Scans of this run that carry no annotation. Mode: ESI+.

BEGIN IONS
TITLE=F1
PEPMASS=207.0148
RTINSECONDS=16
86.0947 9
104.0720 53
122.9252 17
130.0493 7
146.9815 48
147.9860 9
207.0143 100
END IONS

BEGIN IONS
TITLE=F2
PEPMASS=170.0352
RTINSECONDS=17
86.9937 3
137.0317 4
151.0484 10
152.0295 44
163.9774 2
170.0364 100
END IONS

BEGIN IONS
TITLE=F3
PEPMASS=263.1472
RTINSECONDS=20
102.0570 5
120.0683 5
120.9674 7
122.0707 11
129.0558 7
130.0487 6
132.0793 100
137.0827 5
164.9726 8
165.0737 5
173.0986 5
174.0739 5
175.0317 6
176.9675 4
177.0426 9
182.0496 5
188.9947 6
218.1328 5
222.0367 5
227.0729 6
244.1052 6
245.0757 18
END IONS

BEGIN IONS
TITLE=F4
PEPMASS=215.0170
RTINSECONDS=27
121.0630 16
131.0406 16
132.9586 23
133.9316 15
137.0456 21
149.0613 14
149.9875 19
150.9747 22
155.9762 22
166.0054 14
167.0324 15
173.9641 26
173.9817 52
174.9736 24
188.9870 15
190.9948 18
191.9730 47
193.0080 18
197.1142 26
209.9840 25
210.9933 15
215.0209 100
END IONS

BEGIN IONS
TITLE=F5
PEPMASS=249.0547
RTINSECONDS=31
100.0251 10
116.0172 11
123.0542 11
125.0307 6
138.9625 7
144.0172 7
145.0694 7
146.0299 17
147.0341 8
148.0618 10
155.9727 6
162.0232 16
163.0262 7
179.0016 7
186.0226 10
188.1350 8
203.0483 100
206.9963 10
209.0283 10
224.9813 11
247.0753 9
249.0567 84
END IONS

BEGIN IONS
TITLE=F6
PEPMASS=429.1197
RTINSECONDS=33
113.0344 6
130.0510 9
136.0637 5
177.0328 4
231.0414 9
307.0849 100
308.0858 19
END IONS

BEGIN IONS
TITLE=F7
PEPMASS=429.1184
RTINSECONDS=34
76.0395 5
130.0492 14
136.0637 5
142.0304 4
177.0347 12
185.0390 6
199.0716 7
226.9045 6
231.0430 12
235.0186 10
257.0727 4
258.0779 5
288.0628 6
290.0602 5
307.0860 100
308.0873 24
355.0773 20
409.0888 7
END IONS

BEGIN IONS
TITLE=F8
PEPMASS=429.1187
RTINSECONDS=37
84.0468 6
113.0374 10
123.0553 8
130.0509 31
136.0618 9
148.0584 8
177.0364 12
211.0221 4
211.0740 4
231.0474 11
307.0864 100
308.0895 11
317.0070 7
355.0724 15
409.0948 10
END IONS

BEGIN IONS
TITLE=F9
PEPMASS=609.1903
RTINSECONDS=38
130.0507 37
131.0436 13
148.0611 66
158.0460 8
177.0333 45
179.0461 12
185.0378 13
199.0736 12
211.0280 7
231.0426 100
232.0478 8
235.0205 31
265.0303 14
274.1100 8
305.0976 96
306.1052 15
355.0737 38
409.0849 19
421.0925 7
466.1085 7
484.1173 32
595.1436 8
END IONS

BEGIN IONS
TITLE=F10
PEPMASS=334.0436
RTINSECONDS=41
84.0463 14
99.0585 10
120.9596 10
130.0516 19
131.0072 10
142.0332 11
155.0637 10
161.0174 9
182.0473 9
185.0325 11
206.9927 11
211.0869 10
225.9854 9
229.0767 9
284.0337 11
293.0015 10
298.9777 17
308.8984 10
310.9271 9
328.0381 9
331.9712 9
334.0411 100
END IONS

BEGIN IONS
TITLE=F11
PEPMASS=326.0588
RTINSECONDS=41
84.0437 8
112.0404 8
119.0914 9
140.0036 12
140.0821 7
154.9931 7
159.9717 9
199.0770 13
200.0747 9
214.9376 7
215.9812 8
240.8602 8
246.2286 8
251.0294 8
257.0742 14
261.0243 8
265.0291 7
288.8275 8
300.0415 13
301.0267 7
318.0385 10
326.0601 100
END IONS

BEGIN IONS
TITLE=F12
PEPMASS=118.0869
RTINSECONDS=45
98.9759 6
99.9484 5
99.9791 9
118.0879 100
END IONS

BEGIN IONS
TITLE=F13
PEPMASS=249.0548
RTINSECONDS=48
76.0395 5
117.0946 9
128.0245 8
144.0168 12
146.0264 15
159.0747 6
162.0220 20
163.0282 9
166.9996 6
189.0080 6
191.0017 6
203.0136 7
203.0473 89
204.0495 7
205.0110 5
206.8897 7
207.0093 8
207.9988 10
208.9664 5
223.0472 7
233.1575 12
249.0560 100
END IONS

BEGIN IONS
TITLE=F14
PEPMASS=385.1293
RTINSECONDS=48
97.0263 9
119.0326 9
134.0291 75
136.0214 8
136.0631 100
136.1286 8
137.0605 8
152.0596 9
199.8660 7
202.0276 15
218.8616 8
232.8544 8
249.0283 7
250.0744 30
263.9442 13
310.9885 8
320.8710 5
321.7482 7
336.9855 5
337.1998 4
373.1558 12
385.1309 69
END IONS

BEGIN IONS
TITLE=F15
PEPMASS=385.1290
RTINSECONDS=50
88.0212 12
109.0349 9
134.0279 70
135.0266 8
136.0618 100
137.0447 10
148.0377 8
168.0491 8
195.0718 8
229.0200 12
231.0056 9
250.0704 26
251.0780 9
280.9920 9
282.9227 12
293.8723 12
303.9865 10
309.8564 8
332.2115 11
338.1796 10
349.0670 10
385.1334 91
END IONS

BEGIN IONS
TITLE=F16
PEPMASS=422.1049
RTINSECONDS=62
137.0464 58
138.0511 8
174.0332 7
174.9913 19
193.0060 14
206.9989 16
208.9761 18
211.0180 16
224.0384 100
229.0295 8
250.9877 15
268.9893 12
290.0632 71
311.0306 54
312.0325 11
323.0092 9
329.0428 82
347.0567 11
356.0801 26
357.0792 7
383.0313 15
401.0364 8
END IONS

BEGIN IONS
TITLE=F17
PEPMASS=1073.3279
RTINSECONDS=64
137.0462 100
269.0885 65
270.0886 7
537.1686 82
538.1712 16
END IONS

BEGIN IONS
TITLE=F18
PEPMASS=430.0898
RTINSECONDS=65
115.0403 6
133.0492 5
137.0481 100
192.9848 5
193.0044 7
208.9752 20
218.9798 6
226.9877 7
232.0243 17
250.9863 4
269.0938 15
298.0449 16
323.0054 7
325.0117 6
327.0067 65
328.0104 9
329.0344 5
345.0133 29
346.0171 7
364.0711 10
END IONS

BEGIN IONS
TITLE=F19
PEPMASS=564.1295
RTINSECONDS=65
137.0464 100
152.0564 14
208.9771 4
232.0289 5
269.0881 10
298.0459 10
311.0376 5
325.0042 5
327.0032 42
328.0047 10
329.0069 5
345.0146 22
346.0147 5
364.0690 18
365.0728 4
430.0950 34
431.1093 5
459.0516 13
END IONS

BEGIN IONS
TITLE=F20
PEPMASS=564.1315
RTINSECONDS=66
137.0457 100
138.0519 5
152.0576 5
208.9755 17
232.0237 6
250.9884 4
269.0877 17
284.0988 10
293.0773 4
298.0480 12
323.0073 7
325.0098 8
326.0096 5
327.0024 54
343.0162 7
345.0155 23
364.0741 22
417.6738 4
430.0987 9
459.0448 9
END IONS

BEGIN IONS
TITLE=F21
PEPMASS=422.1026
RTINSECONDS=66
119.0344 8
137.0456 81
165.0273 10
174.9924 27
193.0020 35
206.9987 24
208.9767 21
211.0128 24
224.0428 79
225.0084 11
225.0421 8
250.9883 46
268.9989 8
290.0618 96
311.0342 47
329.0417 100
330.0439 15
332.8427 13
356.0812 45
383.0270 16
401.0358 10
422.0994 17
END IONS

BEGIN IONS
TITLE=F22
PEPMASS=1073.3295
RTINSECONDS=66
137.0470 100
269.0906 66
537.1695 71
538.1758 15
539.1736 6
END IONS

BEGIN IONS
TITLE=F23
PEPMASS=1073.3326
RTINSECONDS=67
137.0453 100
269.0873 44
270.0934 9
271.0954 4
284.0979 8
291.0735 7
537.1674 75
538.1728 15
1053.9446 5
END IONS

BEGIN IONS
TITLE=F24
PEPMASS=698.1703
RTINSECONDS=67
137.0464 100
152.0596 19
153.0614 19
192.8286 11
250.9903 15
255.0289 12
269.0883 39
299.9491 16
318.0128 14
326.0451 15
327.0058 47
328.0086 20
328.9993 17
344.0637 16
345.0123 28
348.0663 11
361.0211 11
430.1219 14
454.9846 12
563.6591 12
564.1439 20
591.0886 21
END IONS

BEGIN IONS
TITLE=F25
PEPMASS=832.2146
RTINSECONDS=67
137.0466 100
152.0592 22
208.9739 11
250.9882 10
269.0876 43
284.1020 28
326.9983 29
329.0417 10
341.0187 8
347.0161 8
429.9313 9
459.0481 12
552.1795 9
556.6368 10
559.1481 9
563.5421 11
563.6488 39
564.1389 45
564.6283 12
564.6647 14
591.0746 14
592.0811 8
END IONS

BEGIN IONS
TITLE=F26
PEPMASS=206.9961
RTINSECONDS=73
98.0608 10
98.9750 11
118.9997 10
128.9684 11
128.9872 8
132.9577 16
135.9752 9
142.9504 9
146.9761 11
146.9982 14
151.9678 10
159.9984 13
162.9710 8
163.0233 11
164.0260 11
164.9867 43
165.9582 10
178.9705 13
179.0250 23
189.0101 19
201.8785 14
206.9953 100
END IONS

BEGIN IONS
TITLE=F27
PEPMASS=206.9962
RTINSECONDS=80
116.9858 9
134.9739 20
139.9546 8
142.9664 13
146.9774 17
150.9714 13
158.9772 11
161.0132 16
165.9691 18
174.9935 15
177.9859 9
178.9639 10
181.0024 6
182.9777 8
183.0267 11
195.0298 17
206.9949 100
END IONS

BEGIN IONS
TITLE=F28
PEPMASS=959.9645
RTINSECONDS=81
268.0805 14
293.0673 8
435.9995 18
474.3006 5
634.2516 14
638.3961 5
648.4161 11
656.8900 5
719.7037 5
741.9090 10
773.6505 7
775.7595 13
779.2741 12
783.8991 10
784.1624 10
799.1921 12
854.8957 7
886.6521 9
922.0058 10
957.8714 8
957.9409 11
959.9727 100
END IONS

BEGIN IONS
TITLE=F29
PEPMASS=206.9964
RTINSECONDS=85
123.9644 6
125.9571 6
130.9996 6
131.9896 8
132.9614 6
136.0045 8
146.9765 10
150.9702 11
154.9623 7
158.9730 8
160.9487 7
161.0070 13
163.9997 6
164.9683 5
164.9860 11
177.9857 9
183.0289 6
189.0055 14
198.9552 7
202.9541 6
204.9474 6
206.9966 100
END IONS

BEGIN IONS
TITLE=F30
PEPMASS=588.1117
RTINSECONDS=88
136.0638 100
137.0481 9
137.0646 19
148.0069 8
232.0804 17
244.9476 11
251.9983 9
348.0700 41
383.8988 11
406.2119 10
428.0262 22
441.9245 12
444.0910 10
455.3803 13
501.2502 14
506.3520 11
524.0551 15
525.6090 8
536.0173 9
537.4392 10
549.3339 11
588.1200 56
END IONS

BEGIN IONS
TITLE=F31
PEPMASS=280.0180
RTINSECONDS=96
97.0289 100
98.0296 22
98.9730 13
159.0043 20
161.0724 15
162.0756 19
171.0687 16
177.0040 14
185.1359 12
185.9594 15
188.9298 13
191.9990 13
192.9839 21
195.0186 45
206.7906 16
219.9937 26
232.0025 21
237.9989 22
243.0313 13
250.9966 19
264.9419 13
269.0112 28
END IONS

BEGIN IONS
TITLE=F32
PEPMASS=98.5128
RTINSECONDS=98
87.0084 100
END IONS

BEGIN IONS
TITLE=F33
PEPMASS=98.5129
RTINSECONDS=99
87.0047 34
88.0041 31
96.0089 100
END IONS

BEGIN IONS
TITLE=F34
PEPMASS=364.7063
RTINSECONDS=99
84.0806 9
95.0568 9
116.0758 6
129.1015 11
136.0662 6
141.1107 6
155.0939 7
176.1277 8
216.1003 7
233.1296 7
256.1533 7
287.8312 7
303.1854 7
308.1838 11
309.8799 6
325.6815 6
334.0534 6
349.1538 7
354.6852 7
357.7587 9
363.1288 6
364.7079 100
END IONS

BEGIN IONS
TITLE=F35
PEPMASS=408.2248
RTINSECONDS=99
86.0605 6
114.0558 7
129.1029 11
136.0593 8
155.0831 7
180.1167 8
186.1188 8
211.1151 6
254.1537 9
255.1400 11
261.1541 7
263.1615 13
326.1925 12
355.1975 7
359.8923 7
365.7105 6
372.1900 7
391.0946 6
391.1959 7
402.2109 8
406.2012 7
408.2264 100
END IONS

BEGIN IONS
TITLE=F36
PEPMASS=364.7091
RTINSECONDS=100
86.0608 14
122.0693 14
130.0999 13
136.0769 12
157.1131 13
186.1220 13
191.1253 12
213.1144 18
216.0922 14
228.9916 14
240.1299 21
246.0766 15
268.1728 12
282.1224 17
339.8961 13
345.2525 13
345.3001 22
355.7027 24
356.1888 13
359.6956 14
363.1772 22
364.7114 100
END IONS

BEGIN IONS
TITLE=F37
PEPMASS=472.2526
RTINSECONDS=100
114.0566 19
129.1002 17
130.0971 13
136.0657 25
157.1017 16
159.1110 16
191.0535 14
250.2543 13
289.0447 16
310.0613 14
320.6833 19
327.8418 14
328.1013 12
331.8722 15
360.1434 23
379.2076 14
388.8413 13
392.4735 14
423.9895 14
426.1683 16
446.1918 17
472.2561 100
END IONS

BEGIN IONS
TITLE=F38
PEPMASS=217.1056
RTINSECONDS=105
83.0518 9
98.9779 21
130.0518 19
132.9580 20
142.9551 10
143.9536 9
146.9829 8
149.9635 7
150.9714 35
151.9391 7
155.9787 25
156.9778 4
165.0051 8
173.0479 10
173.9850 54
174.9757 10
175.9877 7
193.0020 8
196.9104 13
209.1081 11
211.0166 8
217.1039 100
END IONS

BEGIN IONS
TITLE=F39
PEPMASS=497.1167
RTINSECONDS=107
136.0647 37
137.0483 14
156.0843 14
159.0646 17
188.0668 17
216.1614 14
219.9938 20
231.0472 16
244.8671 17
270.0633 16
318.6924 15
348.0713 17
428.0406 100
433.1939 15
436.9612 19
437.1581 14
437.1960 27
439.0328 14
439.5302 16
472.7469 14
482.7673 15
495.5966 34
END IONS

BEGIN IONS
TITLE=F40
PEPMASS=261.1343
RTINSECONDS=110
84.0440 8
86.0975 8
98.9778 7
101.0730 6
116.9871 6
129.0939 4
132.1008 26
133.1082 5
142.0335 4
142.0478 5
145.0900 4
150.0213 6
164.9863 4
177.0108 14
177.9855 7
195.0248 8
198.1148 7
209.0355 4
219.0242 5
219.1006 8
248.7855 6
261.1342 100
END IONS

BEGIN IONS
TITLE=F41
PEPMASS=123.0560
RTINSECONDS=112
99.9462 8
107.9458 4
113.9635 4
123.0567 100
END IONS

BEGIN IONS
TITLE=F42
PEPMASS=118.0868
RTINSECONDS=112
89.9999 5
118.0879 100
END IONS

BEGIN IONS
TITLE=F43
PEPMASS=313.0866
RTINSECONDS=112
119.0525 35
121.0081 38
137.0693 28
149.0045 100
167.0192 30
169.0177 30
174.0247 39
191.9641 31
192.9987 30
193.0336 31
194.0382 30
201.9998 32
210.0588 44
216.1215 48
248.0763 40
250.7230 30
250.8796 38
251.0532 33
285.1458 32
288.0697 31
301.1290 30
311.3634 36
END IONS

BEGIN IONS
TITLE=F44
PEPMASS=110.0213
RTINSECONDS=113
77.9991 17
87.0041 100
90.0034 7
90.9509 12
96.0099 45
99.0118 13
104.0171 8
108.0198 14
END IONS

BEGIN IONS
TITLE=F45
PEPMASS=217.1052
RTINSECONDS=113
107.0201 11
132.9610 21
133.9272 12
133.9592 6
149.0071 9
150.9681 16
151.9402 5
151.9679 18
155.9649 5
163.1246 12
173.9875 17
174.9449 6
183.9875 12
192.9769 18
198.1195 6
204.1031 7
217.1068 100
END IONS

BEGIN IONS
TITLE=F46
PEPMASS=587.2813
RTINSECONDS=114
101.0698 20
102.0566 21
136.0599 21
143.1203 19
146.0622 19
174.0670 22
201.0837 16
215.1441 17
240.1389 34
244.1409 16
332.1738 19
420.2216 18
544.0163 17
556.7593 19
559.7889 17
571.5267 19
572.0126 22
575.2881 21
584.2813 34
584.5020 16
585.5643 19
587.2772 100
END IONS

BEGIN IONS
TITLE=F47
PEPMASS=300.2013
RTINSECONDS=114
129.1010 10
132.0421 9
132.0730 12
136.0672 23
153.0209 14
157.0871 15
171.1152 14
188.9254 11
214.0080 16
233.9600 10
235.8620 10
239.1559 11
244.1682 12
273.7791 11
280.9615 10
283.1755 100
284.1733 11
290.0671 14
290.8903 11
294.0313 13
294.0756 13
298.1486 9
END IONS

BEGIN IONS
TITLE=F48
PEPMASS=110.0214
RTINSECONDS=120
78.0045 25
87.0051 69
96.0098 100
98.8731 9
99.0121 42
END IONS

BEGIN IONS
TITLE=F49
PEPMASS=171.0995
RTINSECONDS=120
100.9944 12
102.9689 10
111.9453 9
113.9677 13
118.9990 16
121.0146 7
130.0076 14
131.9738 9
137.9654 8
139.0211 10
140.9691 5
143.1169 8
167.0143 7
171.0983 100
END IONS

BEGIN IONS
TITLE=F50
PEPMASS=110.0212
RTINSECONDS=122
77.9999 10
87.0050 100
96.0109 80
97.0103 6
99.0039 11
END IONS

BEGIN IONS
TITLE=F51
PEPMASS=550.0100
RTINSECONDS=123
115.9547 8
133.0651 8
155.0885 8
229.1593 14
277.1224 11
287.0164 10
313.9807 8
386.9353 8
418.4715 9
422.0241 10
428.0356 13
477.9761 9
490.3178 8
498.4890 8
525.3011 9
526.5024 15
526.9927 100
527.4932 19
531.4844 8
538.5057 9
542.2907 12
547.7339 10
END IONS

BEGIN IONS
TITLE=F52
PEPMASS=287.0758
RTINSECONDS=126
113.0665 10
116.0743 11
123.1178 17
137.0922 14
144.0477 13
189.9234 10
191.0450 9
210.0313 18
236.9808 10
237.1495 17
240.0330 16
244.9892 9
246.1025 10
247.0578 14
251.1700 11
262.9752 11
268.2613 8
271.9574 15
273.9622 14
285.0164 15
285.1235 14
287.0768 100
END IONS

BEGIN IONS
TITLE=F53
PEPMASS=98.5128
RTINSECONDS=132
77.9988 18
87.0055 100
93.9090 16
96.0097 76
96.8723 6
END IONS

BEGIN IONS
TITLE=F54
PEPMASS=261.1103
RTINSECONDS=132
86.0577 5
113.9670 7
116.9866 14
135.0001 7
136.0665 7
159.9987 10
160.9255 8
164.9795 9
176.0217 9
177.0082 14
191.9911 8
192.9866 7
195.0114 13
218.9702 5
219.1030 32
237.0394 7
261.1092 100
END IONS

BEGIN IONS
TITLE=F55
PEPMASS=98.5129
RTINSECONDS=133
86.0089 14
87.0061 100
88.0031 16
95.0113 12
96.0115 23
END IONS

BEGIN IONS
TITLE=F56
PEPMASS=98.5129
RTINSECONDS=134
87.0055 100
88.9920 24
95.0100 15
96.0113 22
END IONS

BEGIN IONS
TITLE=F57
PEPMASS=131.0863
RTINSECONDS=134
86.0967 10
90.9036 7
91.0519 5
103.0569 15
116.0648 6
120.0259 6
128.0348 7
131.0862 100
END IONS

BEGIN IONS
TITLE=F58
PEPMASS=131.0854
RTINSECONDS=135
85.0835 9
86.0979 34
87.1012 12
91.0551 23
97.0110 12
103.0569 32
113.9648 25
117.0527 10
128.0091 14
131.0867 100
END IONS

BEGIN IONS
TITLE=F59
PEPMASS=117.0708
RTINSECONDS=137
92.9489 5
115.0541 13
117.0703 100
END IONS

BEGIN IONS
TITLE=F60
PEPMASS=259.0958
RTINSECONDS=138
98.9763 19
148.0426 7
157.0949 5
158.0155 11
163.0315 10
164.9884 9
166.9477 7
167.0252 6
179.0938 6
180.1116 9
198.1184 7
217.9937 6
219.1001 28
229.0881 9
235.9977 7
237.0075 6
237.1117 24
259.0961 100
END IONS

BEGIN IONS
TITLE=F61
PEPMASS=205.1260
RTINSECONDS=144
77.0069 15
118.9203 7
121.0674 11
122.0727 10
123.8973 12
130.0456 13
148.1168 11
163.1140 10
167.0121 7
172.0660 14
186.0146 15
187.0033 15
187.0951 8
205.1277 100
END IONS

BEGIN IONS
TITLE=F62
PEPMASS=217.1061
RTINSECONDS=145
111.9861 7
114.1072 6
133.9267 7
134.9960 8
137.0235 7
151.9426 14
151.9719 6
152.9864 6
153.0697 9
154.9808 9
159.0066 7
165.0086 8
173.9927 9
174.9797 8
180.0551 6
184.9856 10
191.9946 10
195.0234 15
198.1080 5
198.1527 6
212.7612 7
217.1061 100
END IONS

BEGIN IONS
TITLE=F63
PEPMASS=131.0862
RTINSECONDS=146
78.0167 8
82.9799 8
86.0981 5
86.9716 5
90.9379 6
103.0464 10
113.9611 14
116.0630 14
121.9639 6
128.0250 7
129.0733 7
131.0855 100
END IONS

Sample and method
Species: Mus musculus
Acquired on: maXis
Health: autism spectrum disorder model
Study: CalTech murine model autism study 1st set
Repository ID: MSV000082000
